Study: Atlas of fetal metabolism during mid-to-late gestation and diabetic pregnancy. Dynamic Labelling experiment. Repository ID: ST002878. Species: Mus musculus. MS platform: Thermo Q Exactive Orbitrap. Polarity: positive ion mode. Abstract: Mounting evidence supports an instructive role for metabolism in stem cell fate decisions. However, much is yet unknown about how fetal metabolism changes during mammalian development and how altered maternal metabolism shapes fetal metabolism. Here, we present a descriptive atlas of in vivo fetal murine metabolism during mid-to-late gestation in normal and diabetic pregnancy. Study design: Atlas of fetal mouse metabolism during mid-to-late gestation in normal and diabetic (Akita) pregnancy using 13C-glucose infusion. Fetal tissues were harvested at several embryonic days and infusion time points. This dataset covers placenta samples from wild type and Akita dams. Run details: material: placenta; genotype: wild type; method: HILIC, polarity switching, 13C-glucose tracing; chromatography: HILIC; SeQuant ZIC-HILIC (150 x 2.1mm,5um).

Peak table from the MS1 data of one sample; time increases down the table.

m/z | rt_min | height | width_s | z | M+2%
484.1404 | 8.18 | 1.3e4 | 17 | - | -
264.0887 | 8.18 | 1.0e4 | 40 | - | -
471.9985 | 8.18 | 9.9e3 | 20 | - | -
990.6146 | 8.18 | 7.4e3 | 20 | - | -
116.1069 | 8.18 | 6.8e3 | 133 | - | -
143.1063 | 8.18 | 6.2e3 | 107 | - | -
393.1178 | 8.18 | 5.8e3 | 40 | - | -
130.1587 | 8.24 | 5.1e4 | 36 | - | -
205.0344 | 8.24 | 4.4e4 | 23 | - | -
732.4574 | 8.24 | 4.3e4 | 30 | - | -
161.9922 | 8.24 | 4.3e4 | 23 | - | -
878.8484 | 8.24 | 2.8e4 | 26 | - | -
810.5040 | 8.24 | 2.8e4 | 30 | - | -
221.0762 | 8.24 | 2.3e4 | 20 | - | -
468.0267 | 8.24 | 2.3e4 | 23 | - | -
742.9614 | 8.24 | 2.1e4 | 20 | - | -
587.0634 | 8.24 | 1.7e4 | 13 | - | -
143.0231 | 8.24 | 1.6e4 | 23 | - | -
976.1640 | 8.24 | 1.6e4 | 23 | 3 | -
113.1091 | 8.24 | 1.3e4 | 171 | - | -
133.0605 | 8.24 | 1.2e4 | 23 | - | -
891.3552 | 8.24 | 1.2e4 | 43 | - | -
112.0756 | 8.24 | 9.9e3 | 63 | - | -
212.0745 | 8.24 | 9.8e3 | 40 | - | -
891.7535 | 8.24 | 9.6e3 | 26 | - | -
743.3774 | 8.24 | 8.8e3 | 33 | - | -
343.0108 | 8.24 | 7.6e3 | 16 | - | -
212.0606 | 8.24 | 6.7e3 | 83 | - | -
235.1640 | 8.24 | 6.2e3 | 66 | - | -
308.0896 | 8.29 | 7.0e4 | 36 | 1 | -
327.0077 | 8.29 | 6.4e4 | 26 | - | -
212.1049 | 8.29 | 5.5e4 | 87 | - | -
424.0627 | 8.29 | 5.3e4 | 17 | - | -
798.9533 | 8.29 | 5.2e4 | 33 | - | -
799.0446 | 8.29 | 4.8e4 | 36 | - | -
639.1214 | 8.29 | 4.6e4 | 16 | - | -
212.1028 | 8.29 | 4.4e4 | 87 | - | -
148.0712 | 8.29 | 4.2e4 | 17 | - | -
446.0442 | 8.29 | 4.2e4 | 20 | - | -
799.1362 | 8.29 | 4.2e4 | 20 | - | -
810.6860 | 8.29 | 3.8e4 | 26 | - | -
810.5955 | 8.29 | 3.8e4 | 16 | - | -
262.1022 | 8.29 | 3.6e4 | 20 | - | -
268.1017 | 8.29 | 3.6e4 | 20 | - | -
732.3743 | 8.29 | 3.2e4 | 40 | 3 | -
220.0029 | 8.29 | 2.7e4 | 17 | - | -
591.0351 | 8.29 | 2.6e4 | 20 | - | -
245.0733 | 8.29 | 2.5e4 | 16 | - | -
710.0718 | 8.29 | 2.1e4 | 16 | - | -
262.1383 | 8.29 | 2.0e4 | 20 | - | -
230.1856 | 8.29 | 2.0e4 | 16 | - | -
106.0499 | 8.29 | 1.9e4 | 26 | - | -
976.0530 | 8.29 | 1.8e4 | 16 | 3 | -
976.2776 | 8.29 | 1.7e4 | 26 | - | -
223.0735 | 8.29 | 1.5e4 | 20 | - | -
891.4533 | 8.29 | 1.4e4 | 13 | - | -
732.0543 | 8.29 | 1.4e4 | 16 | - | -
248.0869 | 8.29 | 1.4e4 | 20 | - | -
420.1612 | 8.29 | 1.3e4 | 23 | - | -
247.0929 | 8.29 | 1.2e4 | 23 | - | -
74.0969 | 8.29 | 1.2e4 | 172 | - | -
891.6547 | 8.29 | 1.2e4 | 30 | - | -
976.6085 | 8.29 | 9.6e3 | 36 | - | -
333.0849 | 8.29 | 8.7e3 | 77 | - | -
349.0720 | 8.29 | 7.8e3 | 23 | - | -
228.1225 | 8.29 | 5.9e3 | 26 | - | -
137.0454 | 8.35 | 8.0e4 | 23 | - | -
798.7717 | 8.35 | 4.2e4 | 36 | - | -
349.0528 | 8.35 | 4.0e4 | 23 | - | -
878.6480 | 8.35 | 2.8e4 | 36 | - | -
732.2899 | 8.35 | 2.6e4 | 33 | 3 | -
253.0073 | 8.35 | 2.4e4 | 30 | - | -
124.9373 | 8.35 | 2.4e4 | 53 | - | -
810.4118 | 8.35 | 2.3e4 | 30 | - | -
304.1600 | 8.35 | 2.2e4 | 20 | - | -
810.3227 | 8.35 | 2.1e4 | 30 | - | -
422.2222 | 8.35 | 1.9e4 | 13 | - | -
275.1700 | 8.35 | 1.8e4 | 20 | - | -
743.0449 | 8.35 | 1.7e4 | 20 | - | -
732.7906 | 8.35 | 1.6e4 | 23 | - | -
212.1110 | 8.35 | 1.5e4 | 46 | - | -
799.3168 | 8.35 | 1.3e4 | 46 | - | -
743.2104 | 8.35 | 1.1e4 | 26 | - | -
891.5534 | 8.35 | 1.1e4 | 36 | - | -
375.0944 | 8.35 | 9.9e3 | 23 | - | -
371.0344 | 8.35 | 8.5e3 | 16 | - | -
676.3453 | 8.35 | 7.8e3 | 23 | - | -
175.0821 | 8.40 | 8.3e4 | 16 | - | -
798.6799 | 8.40 | 3.3e4 | 26 | - | -
191.0656 | 8.40 | 2.5e4 | 23 | - | -
810.8667 | 8.40 | 1.3e4 | 23 | - | -
676.1133 | 8.40 | 1.2e4 | 26 | - | -
321.9214 | 8.40 | 9.9e3 | 26 | - | -
770.2752 | 8.40 | 7.2e3 | 16 | - | -
113.1184 | 8.40 | 6.0e3 | 100 | - | -
152.0701 | 8.45 | 4.4e4 | 26 | - | -
147.1123 | 8.45 | 3.7e4 | 26 | - | -
110.0601 | 8.45 | 2.9e4 | 30 | - | -
748.2944 | 8.45 | 2.7e4 | 23 | 1 | -
305.9477 | 8.45 | 2.5e4 | 30 | - | -
283.9660 | 8.45 | 2.4e4 | 26 | - | -
357.0541 | 8.45 | 1.4e4 | 20 | - | -
676.1905 | 8.45 | 1.3e4 | 17 | - | -
198.0755 | 8.45 | 1.3e4 | 20 | - | -
112.1086 | 8.45 | 1.0e4 | 20 | - | -
878.4464 | 8.45 | 9.5e3 | 36 | - | -
321.9505 | 8.45 | 5.9e3 | 17 | - | -
105.1104 | 8.45 | 4.8e3 | 40 | - | -
109.0285 | 8.51 | 6.6e4 | 26 | - | -
293.0965 | 8.51 | 5.5e4 | 13 | - | -
158.9215 | 8.51 | 2.6e4 | 30 | - | -
298.1360 | 8.51 | 2.4e4 | 17 | - | -
134.0445 | 8.51 | 2.1e4 | 30 | - | -
176.9610 | 8.51 | 1.7e4 | 20 | - | -
278.8796 | 8.51 | 1.6e4 | 23 | - | -
271.0678 | 8.51 | 1.5e4 | 17 | - | -
115.0485 | 8.51 | 1.4e4 | 30 | - | -
372.1883 | 8.51 | 1.3e4 | 26 | - | -
240.9241 | 8.51 | 1.3e4 | 16 | - | -
584.1350 | 8.51 | 1.0e4 | 16 | - | -
403.9242 | 8.51 | 9.1e3 | 17 | - | -
244.8952 | 8.51 | 7.5e3 | 26 | - | -
121.9659 | 8.51 | 7.3e3 | 222 | - | -
287.0625 | 8.51 | 7.2e3 | 13 | - | -
187.1071 | 8.51 | 4.7e3 | 57 | - | -
245.1486 | 8.51 | 4.2e3 | 20 | - | -
447.0656 | 8.57 | 7.8e4 | 20 | - | -
562.1522 | 8.57 | 6.0e4 | 23 | 1 | -
262.9058 | 8.57 | 5.3e4 | 26 | - | -
144.9817 | 8.57 | 4.4e4 | 230 | - | -
346.0394 | 8.57 | 4.2e4 | 23 | - | -
382.8640 | 8.57 | 1.9e4 | 20 | - | -
380.8562 | 8.57 | 1.7e4 | 16 | - | -
231.0103 | 8.57 | 1.5e4 | 30 | - | -
377.1441 | 8.57 | 1.0e4 | 26 | - | -
482.1955 | 8.57 | 1.0e4 | 20 | - | -
213.1225 | 8.57 | 8.6e3 | 89 | - | -
398.8378 | 8.57 | 7.5e3 | 17 | - | -
110.0965 | 8.57 | 6.6e3 | 203 | - | -
198.9429 | 8.57 | 6.4e3 | 43 | - | -
226.1065 | 8.57 | 4.9e3 | 26 | - | -
257.0887 | 8.57 | 4.8e3 | 16 | - | -
100.1122 | 8.62 | 8.3e4 | 115 | 1 | -
283.0177 | 8.62 | 6.7e4 | 26 | 1 | -
631.1467 | 8.62 | 6.1e4 | 20 | 1 | -
233.1486 | 8.62 | 3.5e4 | 13 | - | -
653.1283 | 8.62 | 1.8e4 | 17 | - | -
293.0833 | 8.62 | 1.5e4 | 13 | - | -
249.0458 | 8.62 | 1.2e4 | 26 | - | -
289.1607 | 8.62 | 1.1e4 | 17 | - | -
83.0859 | 8.62 | 1.0e4 | 123 | - | -
289.0377 | 8.62 | 9.9e3 | 26 | - | -
137.0647 | 8.62 | 8.8e3 | 63 | - | -
354.0343 | 8.62 | 7.3e3 | 71 | - | -
166.1070 | 8.62 | 5.8e3 | 66 | - | -
158.0960 | 8.62 | 4.5e3 | 33 | - | -
178.9921 | 8.68 | 3.3e4 | 13 | - | -
237.0148 | 8.68 | 3.3e4 | 23 | - | -
204.1336 | 8.68 | 3.1e4 | 23 | - | -
313.0281 | 8.68 | 3.1e4 | 23 | - | -
220.0571 | 8.68 | 1.5e4 | 10 | - | -
140.9943 | 8.68 | 1.5e4 | 20 | - | -
222.0147 | 8.68 | 1.2e4 | 16 | - | -
139.0386 | 8.68 | 1.1e4 | 16 | - | -
246.0356 | 8.68 | 9.8e3 | 30 | - | -
300.8902 | 8.68 | 8.8e3 | 37 | - | -
256.0742 | 8.68 | 8.6e3 | 17 | - | -
298.9917 | 8.68 | 8.4e3 | 26 | - | -
191.0100 | 8.68 | 8.2e3 | 13 | - | -
338.1429 | 8.68 | 7.8e3 | 37 | - | -
183.9740 | 8.68 | 6.9e3 | 33 | - | -
355.0723 | 8.68 | 6.3e3 | 13 | - | -
536.1627 | 8.68 | 6.1e3 | 40 | - | -
322.8720 | 8.68 | 6.0e3 | 16 | - | -
130.1224 | 8.68 | 4.9e3 | 49 | - | -
232.1396 | 8.73 | 8.0e4 | 16 | - | -
290.1447 | 8.73 | 2.4e4 | 17 | - | -
180.9034 | 8.73 | 2.2e4 | 57 | - | -
559.1557 | 8.73 | 1.9e4 | 50 | - | -
234.1436 | 8.73 | 1.9e4 | 30 | - | -
522.0703 | 8.73 | 1.8e4 | 20 | - | -
528.0782 | 8.73 | 1.5e4 | 20 | - | -
646.1930 | 8.73 | 7.6e3 | 20 | - | -
139.1226 | 8.73 | 7.2e3 | 182 | - | -
118.0904 | 8.73 | 6.2e3 | 23 | - | -
550.0599 | 8.73 | 5.9e3 | 13 | - | -
235.0796 | 8.78 | 7.8e4 | 138 | - | -
315.0784 | 8.78 | 5.8e4 | 49 | 1 | -
273.0357 | 8.78 | 3.2e4 | 23 | - | -
219.0258 | 8.78 | 2.9e4 | 13 | - | -
383.1142 | 8.78 | 2.3e4 | 13 | - | -
265.0072 | 8.78 | 2.2e4 | 23 | - | -
405.1977 | 8.78 | 2.1e4 | 74 | - | -
112.1156 | 8.78 | 2.0e4 | 87 | - | -
85.0287 | 8.78 | 1.9e4 | 26 | - | -
286.9890 | 8.78 | 1.4e4 | 23 | - | -
647.1144 | 8.78 | 1.3e4 | 26 | - | -
708.2519 | 8.78 | 1.3e4 | 34 | - | -
260.0518 | 8.78 | 1.2e4 | 23 | - | -
323.0098 | 8.78 | 1.0e4 | 13 | - | -
